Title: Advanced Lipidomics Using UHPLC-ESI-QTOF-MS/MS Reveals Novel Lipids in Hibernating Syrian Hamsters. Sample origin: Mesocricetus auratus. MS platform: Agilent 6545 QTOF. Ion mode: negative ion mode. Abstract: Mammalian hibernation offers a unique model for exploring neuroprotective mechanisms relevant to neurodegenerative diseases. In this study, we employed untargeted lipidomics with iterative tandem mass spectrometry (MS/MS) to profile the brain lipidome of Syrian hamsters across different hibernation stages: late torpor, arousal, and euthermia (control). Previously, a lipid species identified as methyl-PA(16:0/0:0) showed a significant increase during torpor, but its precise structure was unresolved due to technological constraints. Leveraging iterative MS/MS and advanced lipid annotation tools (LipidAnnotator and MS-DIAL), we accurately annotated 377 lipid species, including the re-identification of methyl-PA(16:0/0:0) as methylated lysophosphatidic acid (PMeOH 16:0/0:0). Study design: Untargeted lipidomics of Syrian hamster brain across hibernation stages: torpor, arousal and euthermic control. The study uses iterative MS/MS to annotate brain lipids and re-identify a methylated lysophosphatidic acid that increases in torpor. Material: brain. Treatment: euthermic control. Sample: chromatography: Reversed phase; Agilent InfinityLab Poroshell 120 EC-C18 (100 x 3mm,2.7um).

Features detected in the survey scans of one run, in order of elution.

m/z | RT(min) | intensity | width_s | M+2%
205.159 | 11.48 | 1.0e3 | 16 | -
800.619 | 11.48 | 1.0e3 | 6 | -
1026.605 | 11.48 | 9.7e2 | 8 | -
1012.634 | 11.49 | 3.6e3 | 9 | -
823.583 | 11.49 | 2.5e3 | 6 | -
773.582 | 11.49 | 2.0e3 | 6 | -
850.556 | 11.49 | 1.7e3 | 3 | -
783.515 | 11.49 | 1.5e3 | 10 | -
1550.196 | 11.50 | 1.1e3 | 6 | 67
852.645 | 11.50 | 1.0e3 | 4 | -
167.106 | 11.50 | 1.0e3 | 8 | -
838.632 | 11.51 | 3.5e3 | 5 | -
922.658 | 11.51 | 2.6e3 | 5 | 29
850.600 | 11.51 | 2.3e3 | 6 | -
800.542 | 11.51 | 1.2e3 | 6 | -
383.173 | 11.51 | 1.2e3 | 14 | -
1634.229 | 11.52 | 5.8e3 | 5 | 53
988.636 | 11.52 | 3.7e3 | 4 | 24
1582.177 | 11.52 | 3.4e3 | 4 | 42
932.646 | 11.52 | 3.3e3 | 5 | 23
850.620 | 11.52 | 2.9e3 | 7 | -
844.635 | 11.52 | 2.4e3 | 3 | -
636.557 | 11.52 | 1.3e3 | 4 | -
1576.212 | 11.52 | 1.1e3 | 5 | -
405.285 | 11.52 | 1.1e3 | 14 | -
1664.180 | 11.52 | 1.1e3 | 3 | -
682.596 | 11.52 | 1.0e3 | 4 | -
822.580 | 11.52 | 4.7e3 | 6 | -
824.580 | 11.52 | 2.4e3 | 11 | -
866.648 | 11.52 | 1.4e3 | 5 | -
874.822 | 11.52 | 1.2e3 | 5 | -
950.605 | 11.52 | 1.1e3 | 10 | -
1040.577 | 11.52 | 1.1e3 | 5 | -
626.527 | 11.53 | 7.2e3 | 6 | -
877.648 | 11.53 | 1.1e3 | 3 | -
519.370 | 11.53 | 9.7e2 | 5 | -
958.575 | 11.54 | 3.4e3 | 6 | 22
904.652 | 11.54 | 2.2e3 | 5 | -
1094.636 | 11.54 | 1.2e3 | 9 | -
798.585 | 11.54 | 1.0e3 | 4 | -
878.638 | 11.55 | 4.1e3 | 3 | -
788.556 | 11.55 | 3.4e3 | 4 | -
1174.633 | 11.55 | 1.6e3 | 11 | -
900.589 | 11.55 | 1.0e3 | 7 | -
818.576 | 11.56 | 7.7e3 | 4 | -
1092.630 | 11.56 | 6.0e3 | 10 | -
829.599 | 11.56 | 1.2e3 | 6 | -
1036.642 | 11.57 | 2.8e3 | 5 | -
1118.645 | 11.57 | 1.3e3 | 3 | -
951.677 | 11.57 | 1.1e3 | 6 | -
844.598 | 11.57 | 4.7e3 | 8 | -
799.597 | 11.57 | 3.9e3 | 8 | -
870.674 | 11.57 | 3.1e3 | 3 | -
1569.209 | 11.57 | 1.1e3 | 2 | -
1532.163 | 11.58 | 1.7e3 | 4 | 43
947.579 | 11.58 | 1.3e3 | 14 | -
1018.638 | 11.58 | 1.0e3 | 2 | -
1056.899 | 11.58 | 1.0e3 | 3 | -
886.623 | 11.59 | 7.8e3 | 4 | 18
1518.190 | 11.59 | 5.5e3 | 3 | 48
854.633 | 11.59 | 3.4e3 | 3 | -
904.578 | 11.59 | 2.4e3 | 14 | -
818.624 | 11.59 | 2.2e3 | 5 | -
996.656 | 11.59 | 2.2e3 | 4 | -
751.555 | 11.60 | 5.3e3 | 4 | -
864.572 | 11.60 | 5.1e3 | 21 | -
990.562 | 11.60 | 3.7e3 | 5 | -
802.512 | 11.60 | 1.6e3 | 4 | -
1490.114 | 11.60 | 1.4e3 | 2 | -
713.535 | 11.60 | 1.3e3 | 4 | -
420.303 | 11.60 | 1.1e3 | 13 | -
1050.819 | 11.60 | 1.1e3 | 2 | -
212.062 | 11.60 | 1.0e3 | 17 | -
940.669 | 11.61 | 6.6e3 | 7 | -
912.639 | 11.61 | 5.3e3 | 4 | -
1544.206 | 11.61 | 3.9e3 | 3 | 51
796.553 | 11.61 | 3.0e3 | 3 | -
932.613 | 11.61 | 2.7e3 | 4 | -
1072.565 | 11.61 | 1.6e3 | 4 | -
959.628 | 11.61 | 1.5e3 | 8 | -
418.325 | 11.61 | 9.5e2 | 16 | -
972.641 | 11.62 | 7.4e3 | 4 | -
677.535 | 11.62 | 6.4e3 | 4 | -
863.646 | 11.62 | 3.5e3 | 10 | -
1054.645 | 11.62 | 1.3e3 | 2 | -
566.550 | 11.62 | 6.1e3 | 4 | -
884.663 | 11.62 | 3.6e3 | 5 | -
1022.673 | 11.62 | 1.9e3 | 10 | -
1552.210 | 11.62 | 1.8e3 | 4 | -
369.300 | 11.62 | 1.7e3 | 27 | -
1570.221 | 11.62 | 1.3e3 | 3 | -
403.263 | 11.62 | 1.2e3 | 28 | -
865.654 | 11.62 | 1.2e3 | 6 | -
1076.833 | 11.62 | 1.0e3 | 3 | -
680.544 | 11.63 | 7.2e3 | 4 | 13
858.562 | 11.63 | 6.9e3 | 4 | -
948.673 | 11.63 | 3.7e3 | 4 | 23
737.592 | 11.63 | 3.3e3 | 13 | -
983.017 | 11.63 | 2.6e3 | 10 | -
966.633 | 11.63 | 2.1e3 | 4 | 52
